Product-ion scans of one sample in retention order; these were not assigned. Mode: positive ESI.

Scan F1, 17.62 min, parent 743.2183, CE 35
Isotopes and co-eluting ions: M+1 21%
273.133 4
274.153 5
308.111 74
309.178 41
450.996 4
452.029 7
470.075 9
471.071 9
579.980 25
580.980 100
613.905 5

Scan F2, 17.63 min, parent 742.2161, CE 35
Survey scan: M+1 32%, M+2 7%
233.073 4
273.029 9
308.055 95
341.158 7
450.882 9
470.190 17
579.948 100
612.982 5

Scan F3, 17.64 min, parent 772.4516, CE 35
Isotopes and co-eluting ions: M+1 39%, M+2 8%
592.419 19
754.381 100

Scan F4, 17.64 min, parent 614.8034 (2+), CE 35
196.474 6
325.349 8
329.060 6
351.315 15
383.216 7
391.285 9
400.038 7
401.416 8
404.917 8
422.310 7
425.324 6
432.226 8
434.764 27
437.394 12
441.197 9
448.206 44
449.231 100
450.463 50
452.282 42
453.258 23
473.296 7
475.408 7
484.911 16
485.734 8
496.036 6
517.322 7
527.528 7
561.134 6
578.331 18
591.295 8
596.322 98
597.335 8
662.303 8
806.872 6
823.346 9
1026.547 17

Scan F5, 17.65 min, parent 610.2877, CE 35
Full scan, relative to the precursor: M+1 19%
195.104 6
397.279 17
398.262 33
430.414 16
437.217 5
448.350 20
449.254 30
578.289 11
592.353 100

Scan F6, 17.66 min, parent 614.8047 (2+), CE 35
289.524 5
290.126 7
329.044 5
345.002 4
346.345 7
396.065 4
431.824 8
432.576 7
434.205 7
436.283 5
441.301 4
448.244 27
449.360 100
450.283 26
452.247 31
453.224 7
483.805 6
499.422 9
501.453 6
509.037 10
517.284 5
520.711 5
527.912 5
565.846 5
570.249 7
571.204 4
596.316 63
597.350 13

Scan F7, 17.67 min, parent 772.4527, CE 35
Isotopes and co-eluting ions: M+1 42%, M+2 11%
592.380 21
754.376 100

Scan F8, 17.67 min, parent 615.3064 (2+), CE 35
223.227 11
289.177 15
347.848 7
361.126 6
373.923 13
396.961 6
410.686 25
420.992 27
449.340 28
450.338 100
453.107 26
453.759 9
494.433 10
515.392 8
518.179 20
523.300 25
525.042 11
549.364 6
571.235 7
579.608 25
583.152 20
595.526 9
597.073 7
597.695 72
1025.902 16

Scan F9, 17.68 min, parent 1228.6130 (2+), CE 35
430.210 4
592.421 29
754.417 18
1048.462 30
1210.540 100

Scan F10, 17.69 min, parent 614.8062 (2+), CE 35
434.257 7
448.449 21
449.267 38
452.416 5
484.913 5
594.128 6
596.489 100

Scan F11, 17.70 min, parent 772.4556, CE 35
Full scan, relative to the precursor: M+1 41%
592.385 20
754.389 100

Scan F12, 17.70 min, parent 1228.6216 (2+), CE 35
430.428 5
592.428 31
610.400 4
754.465 21
1048.494 33
1210.489 100

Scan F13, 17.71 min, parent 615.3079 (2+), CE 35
195.182 8
199.001 13
207.029 9
241.645 59
273.073 58
289.273 26
329.579 15
400.551 44
401.435 23
410.377 12
435.548 26
447.924 19
449.414 64
450.635 33
451.258 15
452.253 15
537.001 45
541.156 73
544.174 15
552.974 67
580.412 28
597.036 100
598.490 10
858.303 15

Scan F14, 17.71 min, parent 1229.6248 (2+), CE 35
592.364 20
593.479 16
754.493 14
755.451 13
1048.446 12
1049.513 27
1210.436 28
1211.506 100

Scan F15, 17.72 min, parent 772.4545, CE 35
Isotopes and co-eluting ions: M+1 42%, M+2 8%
592.458 19
754.371 100

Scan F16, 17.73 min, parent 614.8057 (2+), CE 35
241.415 4
272.259 5
273.319 4
330.183 7
347.134 6
348.207 4
357.172 7
397.233 5
401.222 4
416.436 6
431.801 4
448.314 37
449.310 92
450.406 6
452.133 14
453.160 5
493.223 4
506.799 6
571.060 5
582.484 4
594.443 12
596.371 100
806.278 9
1013.537 8

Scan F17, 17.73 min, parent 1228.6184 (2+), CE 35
430.431 4
592.467 29
754.445 18
1048.464 34
1210.484 100

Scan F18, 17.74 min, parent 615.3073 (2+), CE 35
233.221 18
305.974 16
320.227 8
329.358 15
347.294 31
391.003 11
406.237 8
415.270 11
430.610 10
431.307 10
434.143 10
435.172 10
438.154 10
450.365 31
453.224 14
466.289 8
483.284 20
517.675 17
539.249 10
555.986 18
560.755 10
568.050 8
579.957 40
591.897 8
594.967 24
597.269 100
598.044 18
599.428 7
633.858 39
641.506 9
685.897 13
759.069 17
760.398 9
780.794 17
847.874 10
856.753 14

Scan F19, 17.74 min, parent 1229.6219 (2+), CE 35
430.389 5
592.416 22
593.414 22
754.393 12
755.419 14
1048.472 12
1049.470 32
1210.657 40
1211.554 100

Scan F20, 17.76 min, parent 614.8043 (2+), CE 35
233.176 52
255.232 8
269.073 18
329.066 9
331.444 11
347.196 50
365.141 10
383.495 12
391.263 11
413.253 9
415.214 10
432.426 8
434.221 19
436.391 8
438.344 17
448.230 36
449.212 90
450.271 19
452.272 9
471.205 20
483.205 35
510.313 9
519.106 10
551.360 18
566.258 10
575.529 22
578.355 19
579.346 9
582.386 13
584.752 25
596.172 53
597.142 100
598.139 40
600.364 9
681.283 8
961.445 9

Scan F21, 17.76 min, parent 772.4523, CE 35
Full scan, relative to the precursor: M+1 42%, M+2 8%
592.391 20
754.440 100

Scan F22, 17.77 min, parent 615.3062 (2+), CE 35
202.196 7
233.220 32
269.201 16
320.153 6
329.212 4
347.105 35
363.059 10
383.299 15
434.187 17
438.067 7
453.029 5
466.295 8
483.251 17
521.397 5
538.093 5
561.204 5
579.098 13
580.166 5
597.214 100
598.208 23
678.421 4
681.649 6
790.035 4

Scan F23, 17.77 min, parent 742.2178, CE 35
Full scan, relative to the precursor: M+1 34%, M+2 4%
233.070 5
273.161 18
308.069 100
434.944 6
580.176 15
612.900 7
667.147 5

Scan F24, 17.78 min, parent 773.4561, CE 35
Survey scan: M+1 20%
592.431 5
593.374 16
755.373 100

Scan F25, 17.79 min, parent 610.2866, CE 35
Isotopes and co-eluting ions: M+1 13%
195.130 13
196.155 5
236.137 7
237.088 4
365.211 7
366.261 13
368.234 6
369.128 7
397.266 38
398.254 100
430.398 9
435.452 4
436.282 8
437.279 11
448.228 40
449.234 95
578.285 37
592.361 59

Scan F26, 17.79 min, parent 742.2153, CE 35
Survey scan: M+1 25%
233.136 6
273.062 22
308.047 100
435.014 4
580.031 26
612.929 6

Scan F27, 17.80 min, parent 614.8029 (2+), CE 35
202.209 5
232.437 4
233.200 58
260.206 5
269.209 20
320.153 9
329.252 11
330.166 5
345.244 7
347.132 69
363.195 26
365.219 11
366.102 6
382.979 8
391.099 7
416.012 6
434.120 27
438.227 17
448.433 10
449.348 12
452.073 5
466.042 11
471.266 12
483.206 40
510.192 5
519.262 5
538.171 5
551.737 4
579.009 10
580.143 11
585.049 6
597.140 100
598.255 45
681.051 4

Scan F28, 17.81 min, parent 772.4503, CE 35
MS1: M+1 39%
592.407 20
754.396 100

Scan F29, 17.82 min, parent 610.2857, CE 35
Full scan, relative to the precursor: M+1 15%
195.058 14
196.096 7
236.121 5
237.210 5
365.199 9
366.308 12
368.252 5
369.295 8
397.238 42
398.239 97
430.357 6
436.165 5
437.200 14
448.246 46
449.221 100
577.723 8
578.412 28
592.289 37

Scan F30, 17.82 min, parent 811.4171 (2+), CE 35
666.543 13
680.241 43
680.951 12
722.935 17
736.903 100
737.920 6
788.254 12
788.903 9
793.564 8
1066.462 6
1164.463 6
1165.475 15
1166.454 7
1222.477 6

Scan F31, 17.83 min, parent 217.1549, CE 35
88.101 44
171.267 8
200.136 100

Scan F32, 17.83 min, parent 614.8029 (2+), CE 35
207.217 5
233.108 63
269.132 17
320.138 10
329.102 7
345.132 6
347.204 60
363.116 24
365.072 10
383.205 7
391.076 7
409.224 4
415.977 5
434.145 28
438.066 11
449.291 7
466.177 8
471.216 7
483.196 39
538.132 5
579.162 10
580.117 9
597.218 100
598.232 34

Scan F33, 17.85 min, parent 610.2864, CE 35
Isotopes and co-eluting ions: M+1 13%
195.171 15
196.181 7
236.223 8
237.255 5
365.244 9
366.223 16
368.355 5
369.340 10
397.247 54
398.221 100
430.370 5
436.242 7
437.157 13
448.161 54
449.189 98
577.398 4
578.215 41
592.406 27
593.302 4

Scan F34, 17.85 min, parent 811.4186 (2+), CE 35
666.239 15
679.931 17
680.586 41
722.942 17
728.118 6
736.759 100
737.460 27
788.479 23
793.991 7
802.135 5
1065.387 5
1066.484 8
1164.508 8
1165.490 19
1166.644 6
1222.527 7

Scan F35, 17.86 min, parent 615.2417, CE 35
233.145 30
269.171 8
320.192 4
347.191 33
363.223 11
365.138 5
383.175 7
391.189 4
434.182 14
438.157 6
483.134 20
579.140 4
597.161 100
598.200 23

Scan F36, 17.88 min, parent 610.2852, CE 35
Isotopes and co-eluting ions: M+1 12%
195.005 16
196.131 7
236.215 5
365.339 8
366.281 12
368.237 5
369.242 8
397.213 42
398.256 100
436.375 9
437.327 10
448.178 42
449.234 87
578.330 37
592.363 18
593.364 5

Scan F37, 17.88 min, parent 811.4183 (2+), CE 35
666.289 14
680.381 55
681.580 4
723.128 13
736.427 22
737.091 100
788.427 22
794.089 5
995.497 4
1065.524 5
1066.536 9
1164.494 6
1165.513 20
1222.532 8

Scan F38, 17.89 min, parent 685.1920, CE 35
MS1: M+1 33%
234.169 5
251.122 100
273.166 24
413.191 8
523.044 68

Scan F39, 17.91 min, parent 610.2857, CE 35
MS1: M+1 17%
195.069 16
196.086 6
236.261 8
365.259 7
366.312 13
368.248 5
369.268 13
397.223 44
398.274 100
435.304 4
436.222 6
437.267 11
448.243 47
449.237 92
578.308 34
592.344 16
593.255 5

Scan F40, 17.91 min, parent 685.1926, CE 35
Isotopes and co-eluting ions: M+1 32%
251.131 100
273.072 22
413.115 8
523.030 71

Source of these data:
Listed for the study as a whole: Solanum lycopersicum, Solanum peruvianum, Solanum pennellii, Solanum galapagense
Instrument: LTQ-FT (Thermo Fisher Scientific)
Sample: cultivar: Micro-Tom; tissue: fruit; organism: Solanum lycopersicum
Data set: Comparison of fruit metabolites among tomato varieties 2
